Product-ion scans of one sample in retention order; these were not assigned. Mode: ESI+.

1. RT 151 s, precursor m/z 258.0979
'104.1041','17'|'142.0587','8'|'161.0969','4'|'169.0546','2'|'170.1013','8'
'171.1982','5'|'184.1039','5'|'184.9978','8'|'197.0313','3'|'216.0067','3'
'216.8789','2'|'223.1407','3'|'226.2419','8'|'229.8859','5'|'240.2011','100'
'241.1071','16'

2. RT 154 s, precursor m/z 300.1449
'93.0879','7'|'188.0658','9'|'200.0962','8'|'212.0922','7'|'217.9560','25'
'229.2801','5'|'235.1853','12'|'238.1566','7'|'239.1729','39'|'242.1913','17'
'245.2569','27'|'256.0601','19'|'264.2487','54'|'265.1754','12'|'268.2497','7'
'281.2979','5'|'282.2212','100'|'283.2330','82'|'286.1234','4'

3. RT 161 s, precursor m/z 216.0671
'111.0889','18'|'124.1004','2'|'127.9820','100'|'141.1707','2'|'154.0836','24'
'156.1010','14'|'157.0403','28'|'158.0347','5'|'175.1119','12'|'184.2184','17'
'185.1222','3'|'198.2133','24'|'199.1800','22'

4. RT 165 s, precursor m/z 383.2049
'219.0380','3'|'227.0993','2'|'267.1161','2'|'297.3133','2'|'301.1220','100'
'301.9587','7'|'323.2664','3'|'325.2377','3'|'327.2762','7'|'351.1512','4'
'364.4135','4'|'365.3127','14'|'366.3685','3'

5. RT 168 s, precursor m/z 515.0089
'104.9923','31'|'186.9958','100'|'268.9992','46'

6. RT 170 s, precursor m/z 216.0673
'84.9986','77'|'110.9625','26'|'115.1021','3'|'124.1388','4'|'128.0500','100'
'133.0909','8'|'142.1888','4'|'156.1776','6'|'157.0843','34'|'157.9926','3'
'160.1507','38'|'175.1530','4'|'181.1304','7'|'183.2147','21'|'184.1247','9'
'186.1443','11'|'196.2276','3'|'198.1142','58'|'199.1974','12'

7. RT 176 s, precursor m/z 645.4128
'133.1242','4'|'166.1813','5'|'177.1945','12'|'199.1745','22'|'221.1671','4'
'269.2581','5'|'325.1740','5'|'345.3120','5'|'381.0666','16'|'431.1035','19'
'444.3566','6'|'487.3269','6'|'500.8594','64'|'511.2976','7'|'527.1398','5'
'528.8175','7'|'546.0453','34'|'548.0193','26'|'549.0461','8'|'556.2708','4'
'561.2971','14'|'563.0242','82'|'563.9484','5'|'572.4813','6'|'586.1520','6'
'586.9807','22'|'587.8554','15'|'601.4553','4'|'610.6215','5'|'623.0863','12'
'626.5316','23'|'627.8021','22'|'628.7018','100'|'630.7892','5'|'635.8005','20'
'637.2692','17'

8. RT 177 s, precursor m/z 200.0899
'116.1115','9'|'140.0230','22'|'154.1486','5'|'158.0889','40'|'177.0306','14'
'182.1657','100'|'183.1517','28'

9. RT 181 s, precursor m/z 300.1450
'69.0800','4'|'148.9828','5'|'169.1986','5'|'178.0927','7'|'185.0960','3'
'189.1503','6'|'203.1919','26'|'207.2361','12'|'212.2198','12'|'219.2394','2'
'226.1504','4'|'226.9315','4'|'236.1511','8'|'237.8146','4'|'241.0767','7'
'242.1022','7'|'254.0791','4'|'255.2531','40'|'259.9281','4'|'268.2405','8'
'282.2340','100'|'283.2381','24'|'284.0782','8'

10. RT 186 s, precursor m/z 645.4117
'242.2989','7'|'341.4155','30'|'357.2482','7'|'366.9924','12'|'431.0122','23'
'478.2708','6'|'485.2071','8'|'502.2303','6'|'505.2796','6'|'511.4177','8'
'517.2007','8'|'527.2288','21'|'528.9714','21'|'533.2603','16'|'547.0474','7'
'558.6046','9'|'559.3749','9'|'560.2047','10'|'561.0828','13'|'562.7589','32'
'585.3165','52'|'586.4575','16'|'587.1125','26'|'588.0578','30'|'601.2504','18'
'602.6872','8'|'603.5511','48'|'609.3063','31'|'610.1950','22'|'614.5543','17'
'619.1472','6'|'620.1946','12'|'625.8879','8'|'626.9404','26'|'627.7047','86'
'628.6957','100'

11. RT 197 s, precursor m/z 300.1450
'87.9959','4'|'106.0008','8'|'111.0277','3'|'144.0537','6'|'167.1097','3'
'167.9776','2'|'183.1543','9'|'198.1862','15'|'200.0840','7'|'201.1596','4'
'213.1927','4'|'214.2136','4'|'218.9113','2'|'224.2488','6'|'237.0721','3'
'242.1921','18'|'243.2197','4'|'254.2523','5'|'255.2679','12'|'256.1048','3'
'257.2472','7'|'259.1035','9'|'264.3096','7'|'265.2986','10'|'268.3060','8'
'281.2573','11'|'282.3132','100'|'283.2809','83'

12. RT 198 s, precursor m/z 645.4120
'177.1355','12'|'221.1618','5'|'251.7413','6'|'301.3577','7'|'343.2552','5'
'358.0768','10'|'384.1940','5'|'422.4149','5'|'423.7120','5'|'429.2466','7'
'454.7407','17'|'460.4690','8'|'513.4219','7'|'522.4701','6'|'525.3095','8'
'527.0334','4'|'540.2697','5'|'560.2265','6'|'562.8798','8'|'573.4356','6'
'583.2413','9'|'585.0941','13'|'586.1995','7'|'587.2996','19'|'601.1361','9'
'605.1685','6'|'607.0388','8'|'608.1306','7'|'609.3134','10'|'610.2164','19'
'619.7137','6'|'624.0434','5'|'627.4658','100'|'628.5095','37'|'629.1896','16'
'636.7308','8'

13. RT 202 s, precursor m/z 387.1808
'97.0749','4'|'105.0446','100'|'109.0731','3'|'118.9723','7'|'126.9904','13'
'137.0265','4'|'145.0656','3'|'233.1319','4'|'245.1171','4'|'263.1513','21'
'265.1035','10'|'281.0900','45'|'329.0384','2'|'369.2044','7'

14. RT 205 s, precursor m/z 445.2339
'113.0956','3'|'206.8899','2'|'217.1312','3'|'255.1475','3'|'257.1476','3'
'275.0731','2'|'289.2297','4'|'295.2360','4'|'327.2280','6'|'341.0748','6'
'345.2127','5'|'347.2336','3'|'358.9240','2'|'363.0675','5'|'369.4062','4'
'373.2560','3'|'386.0644','3'|'387.1656','12'|'401.4433','7'|'402.7992','2'
'409.0170','6'|'427.2425','16'|'428.2632','15'|'429.1267','100'|'430.1024','2'
'433.8676','2'|'436.7682','10'|'445.2393','7'

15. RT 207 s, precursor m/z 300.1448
'122.0232','3'|'129.1558','3'|'133.1304','4'|'153.1610','4'|'155.9331','4'
'194.0180','27'|'194.8382','5'|'196.2121','3'|'215.2580','3'|'229.2674','17'
'230.2382','6'|'238.2872','5'|'240.2255','6'|'241.1424','8'|'241.9531','7'
'247.1962','5'|'254.2882','6'|'255.1589','5'|'256.2455','5'|'258.2568','9'
'264.1870','3'|'277.1640','4'|'280.2365','2'|'282.1558','100'|'283.3080','35'

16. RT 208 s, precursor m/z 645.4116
'205.0144','12'|'221.1493','8'|'250.8952','7'|'286.9175','6'|'302.2050','8'
'357.1666','10'|'360.9568','6'|'415.9195','16'|'430.3493','35'|'436.9234','7'
'506.1826','6'|'507.2285','5'|'517.0607','6'|'525.2382','7'|'527.0638','6'
'529.1573','20'|'531.3167','14'|'542.7303','9'|'544.0233','26'|'554.0255','40'
'560.1891','15'|'585.1577','9'|'586.1013','15'|'587.0985','27'|'588.0774','16'
'601.0909','11'|'601.9498','8'|'602.6340','5'|'607.4637','7'|'609.2191','27'
'610.1057','18'|'619.2747','5'|'627.3699','94'|'628.3644','100'|'635.0791','38'
'636.4708','10'

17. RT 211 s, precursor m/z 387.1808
'97.0678','3'|'105.0350','100'|'108.9791','2'|'119.0006','7'|'127.0088','15'
'137.0561','4'|'144.9768','5'|'203.1039','3'|'233.0489','5'|'245.0715','4'
'263.0372','16'|'265.1516','9'|'281.1053','42'|'318.8613','3'|'369.1303','7'

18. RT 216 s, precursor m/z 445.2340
'141.1182','3'|'155.1186','29'|'211.2101','17'|'217.1986','53'|'218.2498','3'
'255.2995','52'|'273.2496','4'|'297.2179','3'|'314.2131','7'|'326.1140','4'
'327.1841','7'|'339.2290','7'|'343.3884','14'|'344.2750','5'|'345.2444','50'
'351.3706','5'|'359.0446','8'|'363.1447','17'|'367.1330','4'|'372.2398','3'
'377.2115','3'|'385.1101','22'|'387.1043','13'|'389.1853','4'|'399.3040','10'
'401.3826','27'|'404.2646','3'|'408.4856','5'|'409.2806','9'|'410.2285','7'
'413.1914','4'|'414.4416','4'|'427.3084','29'|'429.1710','100'|'429.9554','4'
'436.9291','24'

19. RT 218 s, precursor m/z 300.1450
'105.9556','7'|'132.1307','3'|'160.0216','2'|'170.0125','3'|'191.0435','3'
'199.0554','4'|'218.2569','9'|'226.2432','13'|'227.2758','5'|'229.2422','6'
'230.2652','2'|'239.9884','7'|'241.1437','9'|'241.7573','4'|'246.3056','4'
'247.1998','7'|'254.2082','5'|'256.2299','13'|'258.1257','6'|'259.0569','10'
'264.1153','9'|'265.1786','9'|'268.3346','8'|'272.1902','4'|'273.2785','7'
'282.2870','100'|'283.2704','66'

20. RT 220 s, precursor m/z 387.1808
'96.9917','4'|'105.0295','100'|'108.9998','2'|'119.0097','6'|'126.9865','13'
'136.9839','3'|'144.9966','4'|'233.0757','5'|'245.0659','4'|'263.0968','17'
'265.1076','9'|'281.0841','40'|'369.2942','3'

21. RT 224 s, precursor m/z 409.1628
'137.0604','6'|'171.0895','13'|'196.9510','7'|'198.9500','10'|'217.2042','9'
'225.2307','8'|'238.0975','8'|'239.0991','16'|'240.1205','14'|'262.0307','9'
'263.1352','18'|'269.3067','14'|'279.2301','10'|'284.2611','4'|'288.2626','9'
'290.1146','10'|'297.1639','14'|'301.3400','8'|'317.2866','5'|'321.2622','5'
'324.3467','19'|'328.2258','6'|'337.2862','4'|'341.9185','6'|'349.0494','18'
'350.2521','7'|'351.9225','8'|'353.2716','18'|'365.3383','8'|'371.1035','17'
'373.1937','15'|'374.4434','7'|'380.3293','4'|'391.2367','100'|'392.2086','42'
'403.2520','16'

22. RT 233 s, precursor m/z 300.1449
'102.1246','2'|'138.1815','2'|'147.1144','3'|'155.0168','3'|'184.2144','6'
'222.2719','2'|'228.1100','3'|'230.2135','2'|'231.0537','2'|'240.2295','9'
'242.8800','8'|'244.2638','6'|'254.2221','3'|'255.0868','13'|'258.2515','6'
'259.1393','2'|'264.2126','2'|'268.2382','2'|'270.0118','3'|'282.2584','100'
'283.2365','51'

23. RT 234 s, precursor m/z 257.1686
'102.0478','5'|'106.1318','4'|'115.1030','7'|'117.0078','4'|'118.9943','6'
'125.1681','2'|'131.0787','2'|'137.1739','4'|'143.0961','14'|'144.0765','3'
'145.1244','2'|'151.0902','2'|'153.9829','4'|'170.1094','100'|'175.1342','6'
'175.9406','10'|'177.1003','5'|'178.9886','4'|'183.1858','8'|'185.1873','4'
'196.9107','17'|'198.9742','7'|'213.1062','26'|'214.8791','25'|'215.9647','6'
'221.0675','8'|'229.2276','10'|'230.0500','11'|'239.2293','94'|'240.1378','14'
'243.2664','5'

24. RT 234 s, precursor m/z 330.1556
'145.1047','8'|'186.0586','14'|'258.0981','2'|'330.1566','100'

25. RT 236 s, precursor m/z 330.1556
'73.1043','7'|'93.0101','6'|'151.0559','3'|'177.1212','4'|'186.1677','52'
'187.1592','3'|'191.2392','3'|'193.0706','4'|'197.1183','3'|'200.0839','3'
'213.1697','3'|'214.2129','3'|'216.1551','4'|'217.1114','6'|'229.0808','13'
'230.2677','7'|'237.2310','6'|'238.2717','12'|'243.1671','5'|'251.0775','14'
'252.8741','32'|'253.9720','29'|'256.2287','6'|'258.1900','10'|'273.1661','6'
'284.1946','10'|'285.2733','4'|'286.2639','4'|'288.8380','13'|'294.1032','5'
'295.3358','4'|'301.3119','10'|'307.9543','3'|'312.2533','100'|'313.2624','41'
'315.3289','4'

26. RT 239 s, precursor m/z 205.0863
'121.0891','4'|'133.1730','15'|'135.0243','6'|'137.1426','4'|'145.0630','19'
'149.0621','100'|'161.1706','13'|'163.1813','12'|'164.0216','11'|'187.0262','17'
'194.9279','5'

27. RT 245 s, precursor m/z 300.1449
'85.0193','4'|'93.1056','10'|'111.0865','3'|'134.9334','4'|'139.9936','4'
'186.1371','12'|'188.1496','8'|'198.8784','8'|'207.2006','8'|'210.2104','15'
'211.1675','13'|'212.1982','7'|'217.0629','18'|'218.0820','6'|'219.1268','6'
'223.1690','5'|'225.1238','33'|'227.1129','4'|'229.2167','22'|'239.2235','3'
'242.1025','9'|'244.2871','5'|'247.2880','9'|'250.1095','3'|'254.1880','15'
'255.2644','37'|'256.0586','15'|'258.1553','25'|'259.2270','7'|'264.0634','30'
'268.2855','25'|'272.1783','6'|'273.3099','35'|'277.0894','32'|'283.2683','100'
'284.8012','29'

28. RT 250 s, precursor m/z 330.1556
'145.1047','8'|'186.0585','14'|'258.0985','1'|'330.1565','100'

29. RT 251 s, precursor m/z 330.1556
'92.0280','8'|'101.0324','22'|'102.0301','5'|'116.1203','5'|'130.1422','7'
'145.1045','14'|'147.1085','7'|'149.1244','15'|'153.1728','9'|'171.0465','14'
'174.2189','7'|'186.1158','39'|'204.2339','15'|'207.1935','9'|'215.1216','7'
'220.2439','13'|'227.1010','20'|'241.2023','10'|'242.0132','11'|'244.9968','19'
'246.2913','8'|'248.2416','13'|'251.2517','16'|'252.1101','8'|'257.2953','11'
'258.2259','8'|'273.3264','44'|'284.3464','53'|'285.1663','10'|'287.1985','7'
'288.8751','50'|'293.3244','12'|'294.1582','19'|'295.3109','22'|'312.2883','100'
'313.2775','65'

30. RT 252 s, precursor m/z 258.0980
'87.9754','4'|'153.1721','3'|'155.9841','3'|'168.2168','3'|'169.9872','9'
'177.1941','2'|'179.2098','5'|'185.9678','6'|'198.0135','6'|'199.9842','5'
'214.1223','12'|'215.2010','3'|'216.9613','11'|'222.1000','2'|'226.2150','5'
'240.0803','100'|'241.1111','22'

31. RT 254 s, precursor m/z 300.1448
'140.0320','3'|'153.0868','2'|'195.1884','4'|'200.2284','3'|'202.1847','2'
'211.9139','4'|'231.0696','2'|'240.1101','15'|'241.1710','7'|'242.1047','2'
'243.1368','6'|'255.2182','4'|'268.2639','7'|'269.8618','4'|'273.0658','5'
'282.2968','100'|'283.1634','26'

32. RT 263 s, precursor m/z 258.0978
'71.0307','3'|'142.1449','15'|'143.1768','8'|'170.2074','4'|'173.1812','3'
'184.1746','17'|'188.0944','3'|'198.2473','20'|'198.9452','5'|'200.0689','12'
'200.7899','4'|'211.0295','6'|'212.2298','10'|'213.1980','7'|'214.1340','9'
'215.0977','3'|'216.0341','11'|'226.1870','9'|'230.0309','5'|'231.2544','7'
'240.1129','100'|'241.0932','9'

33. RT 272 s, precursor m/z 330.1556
'75.0451','7'|'102.0629','6'|'106.1011','13'|'117.0849','14'|'145.0318','4'
'165.0942','3'|'172.0289','4'|'186.1212','56'|'187.1356','7'|'199.1797','6'
'199.9337','5'|'215.0749','4'|'218.1603','4'|'220.1819','6'|'237.2295','6'
'245.1690','5'|'246.2211','6'|'253.2479','4'|'258.1614','16'|'269.3002','19'
'270.0056','47'|'270.9235','3'|'272.0839','15'|'273.0891','9'|'273.9461','11'
'277.2498','3'|'283.7224','10'|'284.3567','5'|'292.8700','4'|'294.0302','17'
'295.3404','9'|'297.3532','7'|'298.0759','3'|'312.2821','100'|'313.2892','55'
'322.1719','9'

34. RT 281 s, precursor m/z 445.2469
'128.9534','16'|'129.1111','8'|'142.9391','16'|'145.1048','17'|'149.0443','13'
'156.9484','21'|'204.9095','8'|'206.0467','22'|'216.8627','12'|'240.2320','18'
'240.9081','41'|'295.1340','10'|'300.1454','37'|'305.8155','7'|'306.8188','10'
'307.2754','12'|'311.1260','64'|'325.7809','9'|'333.3618','8'|'341.0182','38'
'346.8120','8'|'359.0301','31'|'385.1776','10'|'427.2404','9'|'445.2425','100'

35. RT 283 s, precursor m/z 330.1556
'83.0520','9'|'89.0653','14'|'107.1083','11'|'138.1616','8'|'145.1709','15'
'171.2011','9'|'173.8238','11'|'174.9486','13'|'176.0314','10'|'178.1862','12'
'186.1392','99'|'190.0392','17'|'196.0663','9'|'198.2501','11'|'201.2030','10'
'214.9072','22'|'219.0301','11'|'231.2212','24'|'241.2224','11'|'248.0749','9'
'254.0277','30'|'256.0994','42'|'258.2513','15'|'266.0956','32'|'269.2982','15'
'270.2220','55'|'272.2167','13'|'274.1931','9'|'287.2686','27'|'294.1916','10'
'295.2757','21'|'300.0043','12'|'302.2965','36'|'307.0840','14'|'313.2077','100'
'314.2736','9'

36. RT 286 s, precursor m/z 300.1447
'72.0506','3'|'137.1328','3'|'158.0816','2'|'158.9919','4'|'180.9009','3'
'199.0284','7'|'212.2528','6'|'213.1761','8'|'240.2359','10'|'256.3074','5'
'257.2817','3'|'258.3245','4'|'259.1340','3'|'265.2748','5'|'273.3068','5'
'282.2992','100'|'283.3113','12'|'283.9838','4'

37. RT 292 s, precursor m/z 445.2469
'122.0286','7'|'130.0000','8'|'149.0449','21'|'149.8293','7'|'189.1227','8'
'300.1464','26'|'324.9932','8'|'341.0183','31'|'359.0306','30'|'375.7388','8'
'385.1792','14'|'445.2459','100'

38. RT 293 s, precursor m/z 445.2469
'314.1940','3'|'341.0291','5'|'361.0512','2'|'363.0601','12'|'385.1804','6'
'386.2389','3'|'387.1597','21'|'387.8264','2'|'404.2104','2'|'409.2582','3'
'427.2602','13'|'429.0462','100'|'436.9087','8'

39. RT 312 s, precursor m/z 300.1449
'84.0986','5'|'106.0824','7'|'142.0535','3'|'156.1578','4'|'177.0060','4'
'185.1040','3'|'198.9699','5'|'239.2010','2'|'240.0730','13'|'244.0880','2'
'252.2708','6'|'255.2537','3'|'256.2983','3'|'257.2097','6'|'258.9387','2'
'265.2964','3'|'268.2262','5'|'270.0137','3'|'273.1730','5'|'282.2356','100'
'283.2478','28'|'290.7127','9'

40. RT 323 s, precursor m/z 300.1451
'78.0515','2'|'106.0698','3'|'177.9994','4'|'190.2436','2'|'199.0243','3'
'200.1686','5'|'210.1646','2'|'218.1921','2'|'222.2794','3'|'239.1516','2'
'240.1749','7'|'241.1910','3'|'242.1631','8'|'254.1292','10'|'255.3022','4'
'268.3158','11'|'281.3222','5'|'282.2264','100'|'283.3209','31'|'296.9930','3'

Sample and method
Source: Homo sapiens
Mass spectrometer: LTQ Orbitrap Velos
Study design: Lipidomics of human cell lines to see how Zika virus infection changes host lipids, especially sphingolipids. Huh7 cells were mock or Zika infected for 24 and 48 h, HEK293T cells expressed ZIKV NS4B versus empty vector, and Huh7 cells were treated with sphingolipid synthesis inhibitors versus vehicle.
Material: cultured cells (lipid extract)
Dose: 5 uM
Method: positive ion mode lipidomics, LC-MS/MS
Strain: Huh7 cell line
Time: 72 h
Project: A global lipid map defines a network essential for Zika virus replication
